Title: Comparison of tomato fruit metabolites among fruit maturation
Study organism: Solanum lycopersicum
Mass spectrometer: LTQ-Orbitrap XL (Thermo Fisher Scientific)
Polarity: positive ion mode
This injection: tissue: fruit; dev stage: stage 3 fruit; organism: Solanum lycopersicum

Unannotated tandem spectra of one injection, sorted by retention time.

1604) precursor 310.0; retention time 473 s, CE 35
#mz;Int.
309.9;999
281.9;961
267.9;372
245.8;365
244.0;199
292.0;120
203.9;100
114.0;63
187.9;63
247.0;43
201.9;40

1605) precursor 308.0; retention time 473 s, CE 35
#mz;Int.
307.9;999
279.9;816
243.9;436
265.8;392
201.9;174
289.9;102
245.1;51
290.9;41
209.0;40
178.9;36

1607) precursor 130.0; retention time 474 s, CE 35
#mz;Int.
129.8;999
83.8;300

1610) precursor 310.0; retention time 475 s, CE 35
#mz;Int.
281.9;999
309.9;942
267.9;341
246.0;276
243.9;178
291.9;97
203.8;70
201.9;55
113.9;44

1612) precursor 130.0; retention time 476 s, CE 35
#mz;Int.
129.8;999
83.8;298

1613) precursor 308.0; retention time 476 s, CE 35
#mz;Int.
308.0;999
279.9;880
244.0;412
265.8;385
201.9;141
289.9;83
244.9;74
208.0;45
179.0;45
208.9;41
174.9;36

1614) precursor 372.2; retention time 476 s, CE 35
#mz;Int.
210.0;999

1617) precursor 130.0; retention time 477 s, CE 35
#mz;Int.
129.8;999
83.8;290

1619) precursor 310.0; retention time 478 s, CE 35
#mz;Int.
309.9;999
281.9;916
267.9;379
245.9;336
243.9;177
203.9;135
292.0;76
293.2;71
114.0;59
247.0;51
201.8;47

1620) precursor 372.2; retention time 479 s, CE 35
#mz;Int.
210.0;999

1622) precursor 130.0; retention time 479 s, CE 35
#mz;Int.
129.9;999
83.8;228

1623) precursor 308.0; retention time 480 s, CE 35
#mz;Int.
307.9;999
279.8;924
243.9;523
265.8;348
201.8;131
290.0;122
245.0;74
291.0;47
178.8;43

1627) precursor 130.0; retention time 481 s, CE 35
#mz;Int.
129.9;999
83.8;289

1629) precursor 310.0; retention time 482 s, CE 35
#mz;Int.
309.9;999
281.9;911
267.9;359
246.0;229
243.9;192
203.9;88
292.0;86
245.4;79
293.1;71
113.9;66
247.0;42

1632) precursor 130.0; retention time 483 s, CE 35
#mz;Int.
129.9;999
83.8;238

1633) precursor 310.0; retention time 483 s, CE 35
#mz;Int.
309.9;999
281.9;922
245.8;436
267.8;407
243.9;162
292.0;91
293.0;88
203.9;87
114.0;61
246.9;56

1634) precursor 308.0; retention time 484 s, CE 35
#mz;Int.
307.9;999
280.0;896
244.0;512
265.8;320
202.0;130
289.9;93
178.9;63
245.0;50
291.0;46
208.1;36

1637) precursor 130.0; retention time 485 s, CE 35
#mz;Int.
129.9;999
83.8;294
101.8;12

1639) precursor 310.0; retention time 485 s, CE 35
#mz;Int.
281.9;999
309.9;950
267.8;384
246.0;307
243.9;134
203.9;101
293.2;77
292.2;66
113.8;65
239.0;48
201.9;46
246.9;40

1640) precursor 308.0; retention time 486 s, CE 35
#mz;Int.
307.9;999
279.8;912
243.9;468
265.9;394
201.9;132
290.0;82
245.0;69
178.9;67
208.0;50
291.1;40

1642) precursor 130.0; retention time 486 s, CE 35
#mz;Int.
129.8;999
83.8;285

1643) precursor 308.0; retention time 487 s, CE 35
#mz;Int.
307.9;999
279.9;805
243.9;426
265.8;393
201.9;118
290.1;79
245.0;75
179.0;52
291.0;48
262.0;38
272.1;38
208.0;35

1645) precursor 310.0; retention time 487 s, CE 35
#mz;Int.
309.9;999
282.0;931
267.8;438
245.9;348
243.9;184
293.1;124
291.9;85
113.8;77
203.8;76
281.4;60
201.9;56
239.0;49
247.0;47
209.0;37

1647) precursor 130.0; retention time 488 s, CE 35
#mz;Int.
129.9;999
83.8;279

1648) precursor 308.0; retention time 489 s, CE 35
#mz;Int.
307.9;999
279.9;814
243.9;462
265.9;358
201.9;131
290.1;117
245.0;103
178.9;48
208.1;37
290.9;34
209.0;33

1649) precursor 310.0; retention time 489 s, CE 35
#mz;Int.
309.9;999
281.9;995
267.9;343
245.9;276
293.2;156
244.0;137
203.9;97
291.9;62
239.0;58
201.9;53
113.9;49

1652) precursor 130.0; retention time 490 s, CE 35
#mz;Int.
129.9;999
83.8;282

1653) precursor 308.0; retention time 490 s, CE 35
#mz;Int.
307.9;999
279.9;878
243.9;475
265.8;353
201.9;121
290.0;95
245.0;83
178.9;65
262.1;37

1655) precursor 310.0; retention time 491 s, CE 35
#mz;Int.
281.9;999
309.9;937
267.8;348
246.0;325
293.1;226
243.9;172
203.8;95
292.0;89
239.0;77
114.0;45

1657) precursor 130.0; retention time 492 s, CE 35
#mz;Int.
129.8;999
83.8;280
